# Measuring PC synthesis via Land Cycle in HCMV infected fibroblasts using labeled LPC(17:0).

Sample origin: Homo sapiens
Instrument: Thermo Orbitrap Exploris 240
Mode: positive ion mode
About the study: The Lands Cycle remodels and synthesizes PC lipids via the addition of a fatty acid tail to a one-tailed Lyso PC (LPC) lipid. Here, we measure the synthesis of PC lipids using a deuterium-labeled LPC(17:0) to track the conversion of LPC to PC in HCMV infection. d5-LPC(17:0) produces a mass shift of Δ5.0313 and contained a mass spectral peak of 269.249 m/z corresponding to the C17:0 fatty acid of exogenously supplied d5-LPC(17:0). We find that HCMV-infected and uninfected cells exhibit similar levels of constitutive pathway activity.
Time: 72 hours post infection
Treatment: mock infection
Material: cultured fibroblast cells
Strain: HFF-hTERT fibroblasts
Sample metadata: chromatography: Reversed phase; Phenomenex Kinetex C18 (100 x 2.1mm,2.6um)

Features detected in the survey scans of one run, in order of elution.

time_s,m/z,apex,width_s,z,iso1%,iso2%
441,657.5809,7.6e5,4,-,-,-
441,679.5976,6.9e5,7,1,56,-
441,939.5916,6.2e5,5,1,52,-
441,1496.0438,4.5e5,6,-,-,-
441,917.6101,4.3e5,5,-,-,-
441,776.5185,4.1e5,4,-,-,-
441,591.4592,3.2e5,15,-,-,-
442,786.4827,5.6e5,5,-,-,-
442,1538.0781,4.9e5,5,-,-,-
443,828.5739,5.5e5,20,1,65,-
443,718.5629,5.1e5,3,-,-,-
443,862.5553,3.4e5,14,1,60,-
443,582.5565,8.2e5,4,-,-,-
443,1514.0813,7.4e5,3,1,65,-
443,1494.0272,5.1e5,3,-,-,-
443,792.6093,3.1e5,13,-,-,-
443,602.4714,2.8e5,4,-,-,-
443,582.5259,2.5e5,3,-,-,-
443,341.2684,2.2e5,9,-,-,-
444,817.5770,7.7e5,15,-,-,-
444,583.5081,7.5e5,6,-,-,-
444,762.4825,7.0e5,5,1,53,-
444,1470.0288,7.0e5,3,1,111,-
444,1468.9239,6.9e5,4,1,118,40
444,796.6324,6.2e5,8,-,-,-
444,1482.0887,5.9e5,4,1,98,-
444,1536.0586,5.2e5,5,-,-,-
444,1480.0707,4.4e5,5,-,-,-
444,578.5310,4.2e5,4,-,-,-
444,1539.0744,3.7e5,8,-,-,-
444,1486.9549,3.2e5,4,-,-,-
444,694.5645,2.7e5,9,-,-,-
445,1490.9070,6.1e5,5,-,-,-
445,856.5813,3.9e5,8,-,-,-
445,728.5577,3.4e5,18,-,-,-
445,686.1995,3.3e5,13,-,-,-
445,837.6086,2.3e5,6,-,-,-
446,1311.8513,6.8e5,4,-,-,-
446,1498.0624,5.9e5,5,1,50,-
446,824.5371,5.6e5,5,-,-,-
446,819.6577,4.9e5,5,-,-,-
446,1489.0394,3.5e5,3,-,-,-
446,705.5794,2.9e5,6,-,-,-
446,404.2067,2.5e5,11,-,-,-
447,1452.0989,7.3e5,4,1,113,-
447,685.4348,6.1e5,5,1,46,-
447,858.5990,5.5e5,10,-,-,-
447,1531.0810,4.3e5,4,-,-,-
447,479.3194,2.8e5,10,-,-,-
447,1503.1187,2.7e5,3,-,-,-
447,707.4903,3.1e5,4,-,-,-
448,807.6363,6.1e5,10,-,-,-
448,1506.0863,5.6e5,6,1,122,-
448,1490.0531,3.6e5,6,-,-,-
449,1468.0729,6.6e5,4,1,111,70
449,1509.1028,5.9e5,7,-,-,-
449,660.5920,5.9e5,3,-,-,-
449,666.6866,5.2e5,3,-,-,-
449,794.5057,4.8e5,5,-,-,-
449,1474.0598,4.7e5,8,-,-,-
449,844.6408,4.6e5,6,-,-,-
450,1354.8925,7.3e5,3,1,107,-
450,1385.8458,6.5e5,2,-,-,-
450,1518.1451,5.2e5,6,-,-,-
450,228.9657,4.7e5,22,-,-,-
450,698.6280,4.3e5,7,-,-,-
450,1542.1446,7.2e5,8,-,-,-
450,805.6251,5.7e5,8,-,-,-
450,1142.7519,5.5e5,4,-,-,-
450,1162.8558,4.5e5,6,-,-,-
450,228.9649,2.9e5,10,-,-,-
451,816.5884,7.3e5,19,1,59,-
451,624.6417,3.1e5,6,-,-,-
452,1517.0749,7.5e5,4,-,-,-
452,546.5242,6.6e5,4,-,-,-
452,609.5236,6.5e5,8,-,-,-
452,845.6729,4.1e5,4,-,-,-
453,1544.1601,7.9e5,6,-,-,-
453,788.5163,7.2e5,8,-,-,-
453,804.5743,4.2e5,11,-,-,-
454,867.5430,7.3e5,17,-,-,-
454,624.6499,3.9e5,12,-,-,-
455,813.5196,5.2e5,6,-,-,-
455,1535.0852,5.1e5,4,-,-,-
456,843.5921,6.2e5,14,-,-,-
456,714.5426,5.2e5,10,-,-,-
456,830.6370,4.6e5,10,-,-,-
456,754.5740,4.3e5,6,-,-,-
456,848.6147,3.2e5,14,-,-,-
457,1537.1398,6.7e5,5,-,-,-
457,1518.0878,6.2e5,9,1,93,-
457,746.5960,5.2e5,10,-,-,-
457,1568.1603,4.0e5,6,-,-,-
458,856.5809,7.4e5,10,-,-,-
458,755.5384,5.0e5,6,-,-,-
458,552.5348,3.8e5,3,-,-,-
458,857.5844,7.2e5,10,-,-,-
458,866.5399,3.6e5,12,-,-,-
459,809.0829,8.1e5,9,-,-,-
459,1574.1982,4.9e5,6,-,-,-
